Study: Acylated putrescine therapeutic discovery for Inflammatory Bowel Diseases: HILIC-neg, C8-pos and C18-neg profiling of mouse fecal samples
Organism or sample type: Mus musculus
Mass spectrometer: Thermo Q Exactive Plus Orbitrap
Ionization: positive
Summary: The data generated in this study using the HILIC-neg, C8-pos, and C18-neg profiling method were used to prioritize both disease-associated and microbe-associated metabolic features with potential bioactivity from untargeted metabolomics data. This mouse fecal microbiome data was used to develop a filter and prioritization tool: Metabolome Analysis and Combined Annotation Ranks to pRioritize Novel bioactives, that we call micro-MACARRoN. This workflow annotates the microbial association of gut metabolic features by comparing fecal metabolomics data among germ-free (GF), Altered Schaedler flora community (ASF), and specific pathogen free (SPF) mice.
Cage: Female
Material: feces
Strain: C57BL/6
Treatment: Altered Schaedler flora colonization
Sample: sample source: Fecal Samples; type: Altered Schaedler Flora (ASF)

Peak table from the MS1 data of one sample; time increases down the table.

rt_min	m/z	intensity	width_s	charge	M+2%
7.78	691.849	9.9e5	9	3	-
7.78	692.852	4.6e5	8	-	-
7.78	627.495	2.2e5	7	-	-
7.78	523.395	2.1e5	7	-	-
7.78	862.957	2.0e5	6	-	-
7.79	678.177	3.8e5	6	-	-
7.79	662.733	3.0e5	8	2	-
7.79	785.577	2.4e5	8	-	-
7.79	1028.757	2.3e5	8	-	-
7.79	589.449	2.2e5	4	1	-
7.79	784.908	6.0e5	9	-	-
7.79	593.440	4.0e5	8	-	-
7.79	677.843	7.8e5	9	-	-
7.79	692.518	6.9e5	8	-	-
7.79	1007.747	1.9e5	7	-	-
7.80	582.183	6.0e5	8	-	-
7.80	769.898	6.0e5	8	3	-
7.80	581.932	5.0e5	8	2	-
7.80	571.678	1.9e5	8	-	-
7.80	724.549	9.2e5	6	1	-
7.80	651.727	3.6e5	6	2	-
7.80	1029.259	2.2e5	9	2	-
7.81	878.621	3.3e5	6	-	-
7.81	1006.744	2.2e5	7	2	-
7.81	862.622	1.9e5	6	1	-
7.81	629.713	4.6e5	9	-	-
7.81	640.720	4.5e5	7	2	-
7.82	677.174	1.0e6	9	3	-
7.82	651.977	3.1e5	6	-	-
7.82	559.919	3.8e5	7	-	-
7.82	640.469	3.4e5	6	1	-
7.82	848.281	2.7e5	8	3	-
7.83	755.557	8.7e5	9	3	-
7.83	571.177	5.5e5	6	-	-
7.83	984.731	4.9e5	8	-	-
7.83	570.926	4.4e5	8	-	-
7.83	833.606	3.9e5	7	-	-
7.83	847.947	2.1e5	6	-	-
7.84	560.170	4.5e5	7	-	-
7.84	640.971	3.9e5	6	-	-
7.84	474.452	2.5e5	4	-	-
7.84	481.366	2.0e5	4	-	-
7.84	522.598	1.1e6	4	1	9
7.84	629.462	4.2e5	6	-	-
7.84	425.399	3.1e5	5	1	-
7.85	755.223	6.6e5	9	1	-
7.85	985.233	5.2e5	8	2	-
7.85	833.272	3.3e5	3	1	-
7.85	655.492	3.2e5	4	-	-
7.85	833.941	2.7e5	7	-	-
7.86	306.277	7.3e5	78	-	-
7.86	449.376	4.5e5	10	1	-
7.86	560.421	3.6e5	8	-	-
7.86	740.882	9.8e5	9	3	-
7.86	409.383	4.4e5	5	-	-
7.86	571.427	3.9e5	7	-	-
7.86	629.964	3.8e5	6	-	-
7.87	819.265	3.4e5	7	-	-
7.88	630.214	2.3e5	9	-	-
7.88	594.507	4.5e5	3	1	-
7.88	548.913	4.2e5	7	2	-
7.88	819.599	1.9e5	7	-	-
7.88	581.454	7.5e5	8	1	-
7.88	572.525	5.7e5	5	1	-
7.88	549.163	4.6e5	8	-	-
7.88	423.360	4.3e5	2	1	-
7.88	818.596	3.1e5	8	3	-
7.88	619.208	2.6e5	7	-	-
7.89	740.546	7.0e5	10	1	-
7.89	624.593	4.6e5	5	1	-
7.89	650.535	4.4e5	5	1	-
7.89	738.505	3.0e5	3	1	-
7.89	554.515	2.7e5	7	1	-
7.89	723.503	2.0e5	4	-	-
7.89	427.394	2.0e5	5	-	-
7.89	716.523	1.1e6	5	1	13
7.89	618.957	5.8e5	7	-	-
7.89	607.951	5.1e5	7	-	-
7.89	594.582	2.8e5	4	1	-
7.89	702.524	2.2e5	3	-	-
7.90	725.872	1.0e6	8	3	-
7.90	618.707	6.2e5	7	-	-
7.90	804.255	6.0e5	8	-	-
7.90	712.488	5.2e5	4	1	-
7.90	618.456	4.7e5	7	1	-
7.90	537.906	3.2e5	7	2	-
7.90	676.992	2.7e5	5	-	-
7.90	617.514	2.3e5	4	1	-
7.90	726.875	4.1e5	7	-	-
7.90	401.378	4.0e5	3	1	-
7.90	706.598	3.0e5	4	1	-
7.90	538.520	2.7e5	4	-	-
7.91	607.700	6.5e5	8	2	-
7.91	538.157	3.1e5	9	-	-
7.91	597.195	2.4e5	6	-	-
7.91	677.243	3.4e5	5	2	-
7.92	453.369	6.6e5	5	-	-
7.92	596.944	5.8e5	7	-	-
7.92	666.237	4.6e5	7	-	-
7.92	1083.716	2.0e5	4	-	-
